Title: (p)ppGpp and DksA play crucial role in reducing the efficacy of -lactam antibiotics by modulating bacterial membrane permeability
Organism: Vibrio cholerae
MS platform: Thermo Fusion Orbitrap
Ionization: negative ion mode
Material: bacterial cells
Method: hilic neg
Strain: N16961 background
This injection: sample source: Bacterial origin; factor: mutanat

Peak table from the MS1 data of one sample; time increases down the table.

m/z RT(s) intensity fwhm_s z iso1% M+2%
344.7913 1233 2.7e4 117 - - -
159.9652 1233 2.1e4 112 - - -
116.9594 1233 1.5e4 90 - - -
118.9181 1233 6.5e3 122 - - -
508.7276 1233 5.7e3 69 - - -
372.7943 1233 5.5e3 44 - - -
406.7447 1233 5.2e3 32 - - -
133.9496 1233 5.2e3 28 - - -
274.8542 1233 4.8e3 16 - - -
106.0409 1234 2.7e4 21 - - -
274.8355 1234 1.0e4 78 - - -
238.8594 1234 9.7e3 78 - - -
117.9546 1234 8.6e3 115 - - -
520.6959 1234 4.8e3 51 - - -
346.7887 1236 2.1e4 129 - - -
161.9445 1236 1.4e4 151 - - -
312.7915 1236 1.0e4 69 - - -
516.7011 1236 6.9e3 105 - - -
116.9782 1236 5.4e3 67 - - -
230.8453 1238 1.5e4 74 - - -
400.7578 1238 1.2e4 98 - - -
212.9573 1238 9.0e3 82 - - -
92.9327 1238 7.2e3 103 - - -
564.7066 1238 6.1e3 83 - - -
348.7863 1240 8.3e3 110 - - -
476.6882 1240 8.0e3 55 - - -
108.0213 1240 5.7e3 7 - - -
135.9208 1241 3.4e4 35 - - -
442.7685 1241 1.5e4 90 - - -
286.8068 1241 1.1e4 101 - - -
556.6937 1241 6.9e3 18 - - -
444.7658 1243 1.8e4 89 - - -
232.8374 1243 1.3e4 113 - - -
502.7245 1243 7.3e3 87 - - -
484.7584 1243 6.8e3 97 - - -
215.0099 1243 5.3e3 74 - - -
518.6808 1243 5.2e3 34 - - -
92.9278 1245 4.1e4 53 - - -
404.7470 1245 1.0e4 96 - - -
322.8015 1245 7.6e3 133 - - -
108.0214 1245 6.6e3 14 - - -
446.7452 1245 5.7e3 82 - - -
346.7706 1247 1.3e4 92 - - -
348.7680 1247 9.4e3 99 - - -
360.7394 1247 5.4e3 73 - - -
296.8174 1247 5.0e3 53 - - -
328.8174 1248 1.6e4 115 - - -
136.9225 1248 1.4e4 87 - - -
484.7011 1248 9.8e3 60 - - -
386.7240 1248 6.0e3 99 - - -
76.9698 1248 5.0e3 14 - - -
230.8403 1250 1.8e4 108 - - -
302.7807 1250 1.8e4 96 - - -
556.6362 1250 5.8e3 39 - - -
330.8148 1252 1.3e4 124 - - -
428.7917 1252 1.0e4 83 - - -
434.7553 1252 8.1e3 124 - - -
422.7188 1252 7.9e3 113 - - -
420.7787 1252 7.1e3 122 - - -
460.6566 1252 6.5e3 94 - - -
518.6983 1254 8.8e3 105 - - -
288.8041 1254 7.9e3 90 - - -
402.7496 1254 7.1e3 133 - - -
542.6597 1254 6.8e3 78 - - -
110.0246 1254 4.9e3 39 - - -
248.8114 1256 2.9e4 105 - - -
306.7702 1256 1.5e4 105 - - -
444.7477 1256 6.7e3 76 - - -
558.6337 1256 6.0e3 41 - - -
540.6623 1256 5.1e3 11 - - -
418.7240 1257 1.5e4 89 - - -
250.8091 1257 1.0e4 80 - - -
478.6796 1257 9.7e3 87 - - -
436.7526 1257 8.3e3 94 - - -
352.2133 1257 6.2e3 25 - - -
446.7634 1257 6.1e3 124 - - -
108.0214 1259 5.6e3 9 - - -
378.7111 1261 8.8e3 74 - - -
520.6778 1261 7.5e3 74 - - -
90.9357 1263 2.1e4 113 - - -
420.7213 1263 1.8e4 103 - - -
458.7165 1263 5.9e3 62 - - -
187.0975 1263 4.9e3 19 - - -
594.6285 1263 4.9e3 41 - - -
372.7944 1263 4.9e3 12 - - -
474.6905 1264 6.1e3 80 - - -
134.9255 1266 4.1e4 121 - - -
246.8142 1266 4.0e4 117 - - -
304.7781 1266 1.5e4 87 - - -
308.7675 1266 6.9e3 105 - - -
460.7140 1266 6.5e3 96 - - -
418.7814 1266 5.0e3 94 - - -
382.7000 1268 6.4e3 106 - - -
340.7728 1268 5.8e3 64 - - -
376.7134 1270 8.3e3 96 - - -
108.0214 1270 7.9e3 34 - - -
320.8042 1270 7.4e3 55 - - -
480.6772 1270 6.4e3 80 - - -
550.6193 1270 6.2e3 39 - - -
436.6693 1270 6.0e3 83 - - -
594.5453 1270 5.5e3 30 - - -
99.0450 1270 4.8e3 14 - - -
670.5218 1270 4.7e3 18 - - -
322.7441 1273 3.4e4 94 - - -
380.7026 1273 9.8e3 101 - - -
384.7265 1273 7.9e3 69 - - -
306.7755 1273 5.2e3 53 - - -
406.7448 1273 5.1e3 30 - - -
252.9788 1273 4.7e3 32 - - -
396.6767 1275 2.0e4 92 - - -
566.5896 1275 5.9e3 51 - - -
134.9444 1275 5.5e3 64 - - -
444.6825 1275 4.9e3 57 - - -
394.6795 1277 1.3e4 76 - - -
496.6333 1277 7.3e3 35 - - -
458.6592 1277 5.4e3 50 - - -
534.6465 1277 5.3e3 80 - - -
510.6017 1277 5.2e3 30 - - -
398.7314 1277 5.2e3 69 - - -
320.7469 1279 2.9e4 98 - - -
554.6101 1279 7.4e3 50 - - -
498.6306 1279 5.5e3 69 - - -
572.5816 1279 5.3e3 28 - - -
576.6577 1279 5.1e3 60 - - -
520.6961 1279 4.7e3 9 - - -
470.6094 1280 1.8e4 96 - - -
570.5840 1280 8.3e3 69 - - -
492.6566 1280 7.7e3 85 - - -
452.6436 1280 6.2e3 48 - - -
187.0975 1280 4.9e3 11 - - -
518.6149 1282 5.7e3 25 - - -
496.6512 1284 8.9e3 74 - - -
668.4780 1284 6.2e3 41 - - -
542.5446 1284 6.1e3 11 - - -
304.7729 1286 1.2e4 108 - - -
494.6538 1286 1.1e4 90 - - -
100.9645 1286 6.7e3 92 - - -
324.7415 1287 1.5e4 85 - - -
592.6312 1287 5.5e3 80 - - -
375.2486 1287 5.1e3 50 - - -
552.6133 1289 8.1e3 78 - - -
546.5967 1289 5.7e3 16 - - -
394.7369 1289 4.8e3 129 - - -
206.1632 1291 5.0e3 66 - - -
154.9472 1291 4.9e3 39 - - -
99.0450 1291 4.9e3 20 - - -
180.8400 1291 4.8e3 11 - - -
398.6741 1293 1.4e4 89 - - -
378.7052 1293 5.7e3 90 - - -
532.5626 1295 5.8e3 83 - - -
194.9059 1295 5.4e3 23 - - -
458.6300 1296 5.0e3 73 - - -
93.0092 1298 5.1e3 44 - - -
101.9807 1298 5.0e3 103 - - -
169.8771 1300 7.1e3 30 - - -
128.9594 1302 3.5e4 30 - - -
466.5914 1302 8.3e3 59 - - -
452.6440 1302 5.0e3 23 - - -
752.3641 1303 6.1e3 16 - - -
544.5995 1303 5.3e3 55 - - -
526.5739 1303 5.2e3 20 - - -
280.8876 1305 8.7e3 83 - - -
306.8535 1305 6.0e3 94 - - -
341.7501 1309 5.5e3 18 - - -
642.9808 1309 4.8e3 11 - - -
622.4693 1311 5.9e3 83 - - -
586.5291 1311 4.8e3 12 - - -
542.5448 1312 5.0e3 37 - - -
284.8062 1312 4.8e3 14 - - -
388.6638 1314 2.1e4 87 - - -
474.6042 1314 8.2e3 87 - - -
470.6668 1314 6.0e3 62 - - -
433.6488 1314 5.8e3 30 - - -
572.5814 1314 4.7e3 30 - - -
370.8515 1316 5.1e3 48 - - -
274.8720 1318 5.3e3 20 - - -
194.9059 1318 4.7e3 25 - - -
538.5259 1319 9.7e3 53 - - -
750.3673 1319 4.9e3 27 - - -
219.1755 1321 5.1e3 34 - - -
108.0215 1323 8.4e3 30 - - -
752.3642 1323 5.9e3 55 - - -
157.0518 1323 4.9e3 50 - - -
646.4966 1325 5.7e3 60 - - -
376.6843 1325 5.7e3 73 - - -
420.7787 1325 5.5e3 28 - - -
828.2939 1325 5.0e3 37 - - -
118.9306 1327 5.2e4 34 - - -
201.8020 1327 9.3e3 78 - - -
450.6170 1327 7.0e3 74 - - -
257.2399 1327 4.9e3 32 - - -
199.8050 1328 3.7e4 69 - - -
568.5864 1330 8.0e3 106 - - -
592.6310 1330 4.9e3 16 - - -
163.0400 1330 4.7e3 16 - - -
354.8202 1334 7.0e3 69 - - -
754.3606 1335 5.9e3 57 - - -
594.4875 1335 5.5e3 53 - - -
284.8062 1335 5.0e3 16 - - -
374.9854 1335 4.9e3 35 - - -
108.0214 1337 7.0e3 21 - - -
647.4407 1337 5.4e3 16 - - -
145.0869 1339 5.4e3 23 - - -
538.5249 1342 1.1e4 25 - - -
243.0063 1344 6.0e3 112 - - -
770.3347 1344 5.0e3 34 - - -
215.0098 1346 4.8e3 41 - - -
744.3492 1350 5.5e3 16 - - -
169.8770 1351 5.7e3 18 - - -
674.4386 1351 4.8e3 41 - - -
74.9617 1360 5.5e3 32 - - -
